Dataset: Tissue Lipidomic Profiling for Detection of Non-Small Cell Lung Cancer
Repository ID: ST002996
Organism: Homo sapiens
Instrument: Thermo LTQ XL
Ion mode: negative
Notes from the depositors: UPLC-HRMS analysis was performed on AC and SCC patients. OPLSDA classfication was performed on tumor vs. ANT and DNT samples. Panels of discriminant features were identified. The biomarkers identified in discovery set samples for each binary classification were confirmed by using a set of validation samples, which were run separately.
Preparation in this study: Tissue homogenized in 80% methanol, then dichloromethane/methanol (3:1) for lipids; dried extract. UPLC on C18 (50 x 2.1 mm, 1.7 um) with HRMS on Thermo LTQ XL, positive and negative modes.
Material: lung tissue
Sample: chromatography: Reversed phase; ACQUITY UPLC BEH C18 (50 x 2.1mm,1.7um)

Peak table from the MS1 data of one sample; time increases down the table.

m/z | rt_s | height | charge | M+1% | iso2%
189.007 | 437 | 6.3e4 | - | - | -
906.585 | 437 | 5.6e4 | - | - | -
199.025 | 437 | 5.6e4 | - | - | -
299.919 | 437 | 5.3e4 | - | - | -
118.029 | 437 | 5.1e4 | - | - | -
175.050 | 437 | 5.0e4 | - | - | -
208.062 | 437 | 4.9e4 | - | - | -
106.040 | 438 | 1.0e5 | - | - | -
248.082 | 438 | 5.2e4 | - | - | -
158.977 | 438 | 4.8e4 | - | - | -
566.516 | 439 | 1.5e5 | 1 | 52 | -
120.055 | 439 | 9.5e4 | - | - | -
895.574 | 439 | 6.9e4 | - | - | -
199.062 | 439 | 6.3e4 | - | - | -
166.014 | 439 | 5.6e4 | - | - | -
185.081 | 439 | 4.8e4 | - | - | -
164.034 | 439 | 4.7e4 | - | - | -
132.019 | 441 | 3.9e5 | - | - | -
278.093 | 441 | 2.5e5 | - | - | -
163.025 | 441 | 2.3e5 | - | - | -
132.055 | 441 | 9.7e4 | - | - | -
200.046 | 441 | 8.5e4 | - | - | -
293.068 | 441 | 7.7e4 | - | - | -
260.983 | 441 | 7.3e4 | - | - | -
135.055 | 441 | 7.0e4 | - | - | -
145.003 | 441 | 6.9e4 | - | - | -
184.062 | 441 | 6.7e4 | - | - | -
176.046 | 441 | 6.3e4 | - | - | -
195.067 | 442 | 8.5e4 | - | - | -
794.569 | 442 | 7.1e4 | - | - | -
237.041 | 442 | 6.7e4 | - | - | -
210.041 | 442 | 4.7e4 | - | - | -
131.035 | 443 | 1.8e5 | - | - | -
265.056 | 443 | 1.7e5 | - | - | -
136.050 | 443 | 9.1e4 | - | - | -
360.715 | 443 | 6.9e4 | - | - | -
170.046 | 443 | 5.9e4 | - | - | -
196.051 | 443 | 5.8e4 | - | - | -
247.062 | 443 | 5.7e4 | - | - | -
170.071 | 443 | 5.1e4 | - | - | -
162.892 | 443 | 4.7e4 | - | - | -
873.550 | 444 | 5.1e5 | 1 | 51 | 22
226.801 | 444 | 2.6e5 | - | - | -
249.078 | 444 | 1.9e5 | - | - | -
163.907 | 444 | 1.7e5 | - | - | -
117.019 | 444 | 1.1e5 | - | - | -
173.035 | 444 | 8.6e4 | - | - | -
187.041 | 444 | 7.0e4 | - | - | -
164.045 | 444 | 5.8e4 | - | - | -
240.926 | 444 | 5.5e4 | - | - | -
274.074 | 444 | 4.9e4 | - | - | -
260.058 | 445 | 1.0e5 | - | - | -
289.073 | 445 | 7.7e4 | - | - | -
946.604 | 445 | 7.4e4 | - | - | -
211.062 | 445 | 7.1e4 | - | - | -
175.025 | 445 | 6.7e4 | - | - | -
236.057 | 445 | 5.9e4 | - | - | -
202.061 | 445 | 5.5e4 | - | - | -
191.045 | 446 | 7.2e4 | - | - | -
162.066 | 446 | 7.0e4 | - | - | -
731.524 | 446 | 6.8e4 | - | - | -
186.066 | 446 | 6.3e4 | - | - | -
724.911 | 446 | 5.6e4 | - | - | -
473.283 | 446 | 5.4e4 | - | - | -
224.803 | 448 | 3.2e5 | - | - | -
147.030 | 448 | 8.2e4 | - | - | -
158.071 | 448 | 6.6e4 | - | - | -
169.086 | 448 | 5.2e4 | - | - | -
293.176 | 449 | 2.3e5 | - | - | -
244.067 | 449 | 1.7e5 | - | - | -
131.035 | 449 | 1.4e5 | - | - | -
380.088 | 449 | 1.2e5 | - | - | -
147.055 | 449 | 6.3e4 | - | - | -
907.627 | 449 | 6.1e4 | - | - | -
736.525 | 449 | 5.5e4 | - | - | -
216.041 | 449 | 4.9e4 | - | - | -
824.582 | 450 | 1.4e5 | - | - | -
843.594 | 450 | 1.1e5 | - | - | -
142.050 | 450 | 7.0e4 | - | - | -
150.030 | 450 | 6.1e4 | - | - | -
781.539 | 450 | 6.1e4 | - | - | -
845.560 | 450 | 6.0e4 | - | - | -
218.046 | 450 | 5.6e4 | - | - | -
340.130 | 450 | 5.5e4 | - | - | -
163.998 | 450 | 4.6e4 | - | - | -
118.040 | 451 | 1.1e5 | - | - | -
646.482 | 451 | 8.9e4 | - | - | -
209.066 | 451 | 6.7e4 | - | - | -
175.061 | 451 | 6.3e4 | - | - | -
275.069 | 451 | 5.3e4 | - | - | -
151.039 | 451 | 4.6e4 | - | - | -
370.140 | 452 | 1.9e5 | - | - | -
367.264 | 452 | 7.9e4 | - | - | -
232.988 | 452 | 5.5e4 | - | - | -
381.085 | 453 | 4.4e5 | 1 | 18 | -
290.069 | 453 | 3.1e5 | - | - | -
154.997 | 453 | 2.2e5 | - | - | -
906.628 | 453 | 7.8e4 | - | - | -
165.905 | 453 | 6.6e4 | - | - | -
850.598 | 453 | 5.8e4 | - | - | -
177.040 | 453 | 4.8e4 | - | - | -
325.078 | 454 | 3.0e5 | 1 | 17 | -
316.739 | 454 | 1.9e5 | - | - | -
341.125 | 454 | 1.8e5 | - | - | -
280.093 | 454 | 1.2e5 | - | - | -
318.737 | 454 | 8.3e4 | - | - | -
224.057 | 454 | 6.0e4 | - | - | -
764.601 | 454 | 5.0e4 | - | - | -
279.053 | 456 | 3.0e5 | 1 | 15 | -
790.500 | 456 | 1.9e5 | - | - | -
323.079 | 456 | 1.9e5 | - | - | -
404.105 | 456 | 1.4e5 | - | - | -
455.102 | 456 | 1.2e5 | - | - | -
377.086 | 456 | 1.1e5 | - | - | -
278.056 | 456 | 1.1e5 | - | - | -
134.893 | 456 | 1.0e5 | - | - | -
265.073 | 456 | 9.1e4 | - | - | -
110.023 | 456 | 6.3e4 | - | - | -
189.030 | 456 | 6.2e4 | - | - | -
163.050 | 456 | 6.2e4 | - | - | -
174.066 | 456 | 5.3e4 | - | - | -
900.397 | 456 | 4.9e4 | - | - | -
1090.646 | 457 | 1.5e5 | - | - | -
136.862 | 457 | 9.2e4 | - | - | -
532.926 | 457 | 9.2e4 | - | - | -
201.041 | 457 | 7.6e4 | - | - | -
239.057 | 457 | 7.5e4 | - | - | -
193.051 | 457 | 7.3e4 | - | - | -
932.617 | 457 | 6.3e4 | - | - | -
183.075 | 457 | 5.6e4 | - | - | -
676.493 | 457 | 4.9e4 | - | - | -
722.582 | 458 | 3.3e5 | 1 | 45 | -
816.517 | 458 | 7.7e4 | - | - | -
294.179 | 458 | 5.5e4 | - | - | -
176.046 | 459 | 8.5e4 | - | - | -
180.881 | 459 | 7.7e4 | - | - | -
664.417 | 460 | 4.0e5 | 1 | 38 | -
726.527 | 460 | 2.2e5 | - | - | -
791.504 | 460 | 1.1e5 | - | - | -
763.598 | 460 | 8.1e4 | - | - | -
822.438 | 460 | 7.0e4 | - | - | -
187.133 | 460 | 5.6e4 | - | - | -
212.057 | 460 | 4.6e4 | - | - | -
536.504 | 461 | 5.7e5 | 1 | 43 | 11
180.630 | 461 | 1.6e5 | - | - | -
222.041 | 461 | 1.1e5 | - | - | -
301.085 | 461 | 8.8e4 | - | - | -
785.512 | 461 | 7.4e4 | - | - | -
211.025 | 461 | 6.7e4 | - | - | -
145.629 | 461 | 6.1e4 | - | - | -
166.040 | 463 | 9.2e4 | - | - | -
196.062 | 463 | 8.6e4 | - | - | -
137.034 | 463 | 7.9e4 | - | - | -
736.522 | 463 | 7.5e4 | - | - | -
206.046 | 463 | 7.2e4 | - | - | -
204.030 | 463 | 6.9e4 | - | - | -
225.012 | 464 | 1.4e5 | - | - | -
219.041 | 464 | 1.3e5 | - | - | -
187.062 | 464 | 9.2e4 | - | - | -
626.537 | 464 | 8.8e4 | - | - | -
123.019 | 464 | 8.6e4 | - | - | -
133.013 | 465 | 3.9e5 | - | - | -
185.035 | 465 | 8.1e4 | - | - | -
208.062 | 465 | 7.0e4 | - | - | -
141.019 | 466 | 5.1e5 | - | - | -
702.509 | 466 | 3.9e5 | - | - | -
174.030 | 466 | 1.2e5 | - | - | -
748.459 | 466 | 1.0e5 | - | - | -
303.233 | 466 | 8.1e4 | - | - | -
149.993 | 466 | 7.0e4 | - | - | -
159.055 | 466 | 7.0e4 | - | - | -
777.977 | 467 | 8.7e4 | - | - | -
101.286 | 467 | 7.2e4 | - | - | -
113.023 | 467 | 5.9e4 | - | - | -
289.055 | 467 | 5.9e4 | - | - | -
168.030 | 467 | 4.6e4 | - | - | -
621.521 | 468 | 2.2e5 | 1 | 34 | -
147.029 | 468 | 1.3e5 | - | - | -
205.051 | 468 | 1.1e5 | - | - | -
194.035 | 468 | 6.9e4 | - | - | -
191.035 | 468 | 6.3e4 | - | - | -
170.046 | 468 | 6.1e4 | - | - | -
836.506 | 469 | 1.9e5 | - | - | -
779.640 | 469 | 1.6e5 | - | - | -
703.512 | 469 | 1.5e5 | - | - | -
219.045 | 469 | 1.1e5 | - | - | -
198.030 | 469 | 9.2e4 | - | - | -
132.029 | 469 | 7.8e4 | - | - | -
110.023 | 469 | 6.7e4 | - | - | -
221.893 | 469 | 6.6e4 | - | - | -
930.608 | 471 | 4.9e5 | 1 | 77 | -
822.589 | 471 | 2.5e5 | 1 | 58 | -
779.503 | 471 | 1.2e5 | - | - | -
576.486 | 471 | 9.4e4 | - | - | -
801.565 | 472 | 5.2e5 | - | - | -
795.549 | 472 | 4.5e5 | - | - | -
768.531 | 472 | 3.4e5 | 1 | 64 | 79
134.864 | 472 | 1.9e5 | - | - | -
115.919 | 472 | 1.6e5 | - | - | -
820.550 | 472 | 1.0e5 | - | - | -
